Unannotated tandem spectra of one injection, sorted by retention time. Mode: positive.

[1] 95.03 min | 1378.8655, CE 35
789.8383 0.44, 1028.5093 1.00, 1179.3386 0.51

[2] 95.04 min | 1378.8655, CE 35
1233.0724 1.00

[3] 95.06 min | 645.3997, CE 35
195.1217 0.07, 215.2752 0.06, 263.1868 0.06, 267.1562 0.08, 269.2413 0.29, 273.2603 0.09, 305.2689 0.10, 307.2506 0.09, 313.3116 0.07, 317.2533 0.07, 323.1996 0.20, 325.2974 0.06, 339.2146 0.12, 341.2300 0.34, 343.2530 0.06, 347.3125 0.06, 359.2433 0.21, 377.3104 0.09, 395.2555 0.24, 397.3004 0.08, 415.3322 0.30, 433.3211 0.42, 501.4426 0.10, 571.2936 0.09, 585.3715 0.06, 591.4175 0.14, 609.3589 0.57, 627.3262 1.00

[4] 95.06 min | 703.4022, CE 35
453.2704 0.27, 491.3168 1.00

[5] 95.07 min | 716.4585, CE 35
215.1632 0.08, 222.8065 0.07, 281.0450 0.11, 299.2815 0.09, 338.3223 0.12, 355.0268 0.16, 379.2571 0.20, 407.2559 0.09, 415.1603 0.18, 473.2559 0.10, 501.9550 0.09, 511.1404 0.15, 513.4048 0.10, 522.3450 0.07, 529.2139 0.11, 539.3205 0.16, 541.4647 0.13, 547.7169 0.15, 575.5063 0.31, 583.4067 0.41, 585.5728 0.11, 591.7075 0.07, 600.2653 0.12, 604.1259 0.07, 643.2678 0.10, 655.2648 0.12, 657.6351 0.31, 699.2742 1.00

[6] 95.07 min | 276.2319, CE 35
104.9350 0.64, 122.0043 1.00

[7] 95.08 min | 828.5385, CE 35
293.3359 0.08, 313.0031 0.09, 343.3943 0.11, 391.7913 0.14, 423.1539 0.12, 490.2651 0.13, 501.1848 0.29, 502.4933 0.16, 513.5638 0.17, 521.4459 0.09, 524.1707 0.08, 531.2024 0.10, 548.4013 0.26, 549.5163 0.46, 594.4521 0.19, 614.2444 0.19, 627.3989 0.29, 645.6024 0.15, 666.5742 0.11, 688.6450 0.15, 699.4044 0.16, 737.0354 0.18, 739.4258 0.10, 744.8488 0.26, 770.9978 0.23, 796.8526 0.38, 797.5508 1.00, 811.3205 0.20

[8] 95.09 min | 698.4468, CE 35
307.1960 0.03, 409.3813 0.03, 483.4661 0.07, 501.3759 1.00, 609.3788 0.02, 627.2866 0.03, 645.4421 0.40, 662.6870 0.03, 663.2997 0.09

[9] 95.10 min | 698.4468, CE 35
307.1411 0.04, 308.2669 0.07, 362.3636 0.02, 365.1161 0.02, 391.4409 0.03, 393.2256 0.02, 394.9031 0.02, 465.9566 0.03, 469.2927 0.10, 485.5334 0.03, 487.3162 0.06, 501.5399 0.14, 502.3412 0.23, 503.4016 0.86, 528.2356 0.03, 561.3800 0.02, 585.8099 0.03, 626.1302 0.04, 629.5461 0.03, 641.6114 0.02, 645.4174 0.02, 647.3205 1.00, 664.2837 0.04, 665.1672 0.27

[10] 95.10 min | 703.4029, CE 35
453.3134 0.27, 491.3071 1.00

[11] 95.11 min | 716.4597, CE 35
287.8484 0.56, 384.4434 0.33, 411.2213 0.54, 435.9683 0.29, 469.3386 0.29, 471.4335 0.94, 491.3211 0.38, 499.2949 0.33, 515.4738 0.45, 519.6903 0.49, 535.3529 0.27, 539.1064 0.47, 557.3799 0.87, 559.4848 0.42, 560.8240 0.60, 576.8049 0.48, 586.1535 0.28, 615.5468 0.51, 616.7928 0.50, 627.5841 0.35, 628.7249 0.45, 629.5408 0.40, 657.3211 1.00, 659.4952 0.74, 673.5540 0.41, 681.3771 0.42, 685.3655 0.31, 699.5264 0.92

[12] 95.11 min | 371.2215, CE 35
118.0213 0.05, 119.8884 0.03, 160.1567 0.04, 160.9438 0.03, 185.1587 0.03, 191.1024 0.07, 197.1286 0.06, 199.1325 0.05, 201.1686 0.04, 210.8878 0.03, 239.2756 0.04, 241.3019 0.07, 255.0550 0.11, 270.1256 0.07, 271.1073 0.15, 272.1006 0.22, 288.0961 0.03, 289.3397 0.07, 294.1207 0.03, 327.2816 0.12, 328.1967 0.03, 339.2325 0.18, 353.1720 1.00, 355.0807 0.06, 355.8572 0.03

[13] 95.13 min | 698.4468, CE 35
307.3255 0.04, 409.4516 0.03, 483.5031 0.06, 501.3815 1.00, 609.5068 0.02, 627.4255 0.04, 645.3163 0.40, 663.3425 0.11

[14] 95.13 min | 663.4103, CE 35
267.1908 0.18, 269.2186 0.08, 270.3373 0.07, 288.1341 0.07, 294.9103 0.07, 307.2113 0.20, 308.2734 0.07, 309.3182 0.12, 310.2404 0.07, 323.2052 0.06, 341.2625 0.11, 342.3201 0.06, 410.3953 0.06, 433.3217 0.09, 434.3317 0.07, 451.3661 0.06, 500.5555 0.08, 501.4070 0.39, 502.4601 0.62, 504.5944 0.08, 518.5561 0.06, 519.4716 0.16, 520.3442 0.13, 610.4626 0.14, 627.3907 0.11, 628.3985 0.38, 645.3848 0.30, 646.4174 1.00

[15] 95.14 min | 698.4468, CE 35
396.4049 0.04, 405.2740 0.04, 415.4015 0.02, 449.4317 0.04, 469.2237 0.15, 472.4288 0.02, 485.4745 0.03, 487.3870 0.06, 501.2410 0.09, 502.3803 0.30, 503.4373 1.00, 525.4641 0.03, 559.2245 0.02, 608.5075 0.02, 636.7579 0.02, 646.6534 0.05, 647.4818 0.67, 665.2603 0.13, 683.3810 0.02, 687.4079 0.03

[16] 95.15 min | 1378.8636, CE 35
426.7578 0.27, 703.5502 1.00, 709.1400 0.21, 784.1599 0.64, 911.9575 0.23, 1218.0208 0.27, 1243.7587 1.00, 1362.6495 0.35

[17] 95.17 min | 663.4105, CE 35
215.2653 0.09, 267.2189 0.11, 268.2383 0.11, 269.1669 0.17, 307.1957 0.21, 309.2197 0.09, 310.3290 0.08, 323.2245 0.07, 341.2831 0.11, 342.4167 0.08, 412.3848 0.10, 413.2732 0.11, 414.1808 0.08, 433.3819 0.07, 446.1431 0.07, 500.6915 0.12, 501.3445 0.25, 502.4651 0.65, 519.3956 0.12, 520.5126 0.20, 572.7407 0.07, 600.0267 0.07, 609.6552 0.11, 610.4316 0.19, 627.5699 0.12, 628.5622 0.32, 645.3255 0.26, 646.3494 1.00

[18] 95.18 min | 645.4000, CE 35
195.2407 0.15, 231.2211 0.11, 267.1271 0.19, 269.2222 0.33, 273.2995 0.12, 305.2430 0.14, 307.3351 0.17, 323.2732 0.20, 339.1431 0.21, 341.2693 0.40, 342.2066 0.22, 359.2624 0.30, 360.3536 0.19, 377.2789 0.16, 395.2855 0.43, 396.3326 0.15, 415.2865 0.32, 416.1689 0.18, 433.2024 0.56, 434.2776 0.42, 501.4703 0.19, 502.4774 0.12, 572.3914 0.13, 592.4672 0.12, 609.4625 0.41, 610.5107 0.57, 627.4117 0.68, 628.5258 1.00

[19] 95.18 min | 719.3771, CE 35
307.3210 0.03, 469.1364 0.25, 470.2467 0.06, 507.1741 1.00, 508.2554 0.20, 659.2288 0.05, 692.3021 0.02, 701.4244 0.04, 702.8207 0.03

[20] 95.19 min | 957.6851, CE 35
421.3354 0.21, 427.4560 0.18, 489.7006 0.12, 499.3808 0.41, 501.4006 0.63, 513.2623 0.12, 517.3324 0.11, 525.2626 0.14, 541.6454 0.08, 543.6753 0.11, 573.3831 0.12, 597.1795 0.08, 615.7470 0.12, 651.3748 0.15, 653.6086 0.08, 707.5321 0.23, 723.2741 0.14, 729.9100 0.08, 759.8426 0.08, 795.4697 0.12, 863.7042 0.13, 865.9506 0.08, 871.2869 0.08, 875.6191 0.11, 903.8920 0.08, 921.7719 0.54, 939.6448 1.00, 940.3828 0.13

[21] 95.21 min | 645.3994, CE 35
267.1799 0.12, 269.2519 0.28, 270.2236 0.11, 273.0193 0.08, 307.3483 0.09, 323.1646 0.23, 324.2202 0.13, 339.1381 0.17, 340.2373 0.14, 341.2236 0.27, 342.2693 0.26, 359.3369 0.27, 360.2783 0.09, 377.3162 0.08, 395.3627 0.26, 396.2676 0.15, 415.3458 0.22, 416.3091 0.19, 433.2097 0.36, 434.3209 0.36, 502.3902 0.16, 554.3470 0.09, 572.3719 0.13, 592.3685 0.12, 609.4591 0.19, 610.3544 0.66, 627.5594 0.38, 628.4563 1.00

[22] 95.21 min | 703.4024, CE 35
453.3118 0.27, 454.2502 0.06, 491.3653 1.00, 492.3344 0.22, 686.5117 0.05

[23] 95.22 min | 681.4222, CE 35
234.9721 0.08, 257.9747 0.08, 286.1984 0.04, 301.1236 1.00, 339.3670 0.08, 342.8651 0.05, 362.9801 0.03, 395.3908 0.21, 399.3543 0.03, 433.1401 0.04, 463.1245 0.04, 464.6539 0.04, 475.4451 0.08, 507.4341 0.07, 519.3829 0.06, 529.5877 0.05, 533.5257 0.03, 549.1179 0.40, 594.9872 0.07, 600.3701 0.03, 621.3107 0.08, 631.4483 0.04, 635.4233 0.05, 637.5389 0.12, 646.3279 0.06, 661.9771 0.05, 663.3172 0.28, 664.4114 0.10

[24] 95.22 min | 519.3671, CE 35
195.0889 0.03, 215.1353 0.03, 251.1527 0.02, 257.0146 0.02, 267.2724 0.04, 269.2677 0.08, 271.0186 0.09, 343.0158 0.02, 355.1656 0.03, 391.4149 0.06, 409.4521 0.08, 417.1913 0.03, 427.3453 0.08, 429.3349 0.04, 433.5076 0.05, 445.3680 0.13, 461.2803 0.03, 475.4205 0.05, 483.4507 0.07, 488.5411 0.02, 501.3148 1.00, 502.8648 0.03

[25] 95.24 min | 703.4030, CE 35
453.3115 0.27, 454.3448 0.06, 491.3242 1.00, 492.3010 0.22, 686.4097 0.05

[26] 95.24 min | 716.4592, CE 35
204.9913 0.77, 239.2215 0.22, 257.2373 0.28, 285.3120 0.33, 293.3569 0.27, 297.2527 0.53, 364.7149 0.30, 375.1610 0.20, 421.2281 0.26, 430.2100 0.63, 467.3000 0.55, 484.2469 0.84, 487.2695 0.31, 492.2706 0.49, 519.0317 0.22, 529.4412 0.41, 530.3771 0.24, 547.5702 0.20, 573.4292 0.31, 597.6646 0.18, 649.2089 0.28, 657.5252 0.22, 667.4736 0.75, 672.1845 1.00, 691.3903 0.20, 698.3523 0.71, 699.1973 0.61, 700.1038 0.92

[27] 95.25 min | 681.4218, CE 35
236.9951 0.04, 286.0471 0.07, 293.3588 0.04, 301.0215 1.00, 319.3082 0.12, 345.3256 0.05, 363.3088 0.04, 365.3856 0.04, 368.3065 0.08, 381.3537 0.08, 395.3860 0.06, 398.2547 0.05, 409.3572 0.04, 423.4889 0.05, 447.2318 0.04, 467.4341 0.07, 502.0770 0.04, 508.9917 0.04, 549.0965 0.56, 567.3411 0.07, 569.2762 0.06, 595.0472 0.11, 614.4849 0.06, 621.4064 0.18, 646.2644 0.04, 649.4684 0.04, 663.7794 0.18, 664.5889 0.08

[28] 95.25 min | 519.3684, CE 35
268.2895 0.02, 271.1875 0.07, 296.2646 0.08, 297.2587 0.02, 307.2733 0.03, 373.3279 0.02, 391.3062 0.02, 427.4346 0.07, 431.2285 0.04, 445.3602 0.15, 459.2216 0.03, 483.4434 0.05, 501.4134 1.00, 502.8814 0.03

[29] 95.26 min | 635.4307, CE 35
243.2445 0.08, 247.1729 0.10, 287.1862 0.08, 299.3071 0.12, 330.0156 0.08, 351.3191 0.12, 352.2481 0.14, 367.4263 0.10, 382.2018 0.10, 431.1634 0.08, 447.3147 0.08, 451.3729 0.09, 453.2562 0.18, 473.1772 0.11, 477.5583 0.07, 480.4078 0.11, 487.2762 0.14, 548.4073 0.07, 549.9026 0.14, 551.3559 0.10, 562.6194 0.08, 568.2986 0.20, 576.3145 0.21, 591.2784 0.09, 600.0204 0.08, 600.6758 0.13, 618.3945 0.25, 619.3472 1.00

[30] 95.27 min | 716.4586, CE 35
277.1345 0.18, 294.8743 0.14, 370.1957 0.16, 471.1274 0.17, 478.3734 0.23, 492.3976 0.20, 499.4072 0.30, 504.7631 0.13, 505.4504 0.12, 516.2729 0.24, 520.2853 0.12, 553.4305 0.13, 556.2182 0.23, 558.3226 0.21, 586.3948 0.13, 607.8070 0.20, 613.4597 0.14, 634.5746 0.28, 649.3168 0.11, 652.1033 0.14, 654.3120 0.24, 663.4933 0.23, 666.1318 0.11, 668.9234 0.11, 672.5073 0.30, 697.4136 0.36, 698.3804 0.37, 699.4375 1.00

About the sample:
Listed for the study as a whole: Petroselinum crispum, blank sample
Mass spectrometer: LTQ-FT (Thermo Fisher Scientific)
Run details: organism: Petroselinum crispum; cultivar: Paramount; treatment: greenhouse grown, 34S labeled; tissue: shoot
Data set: LC-MS analysis of parsley
Accession: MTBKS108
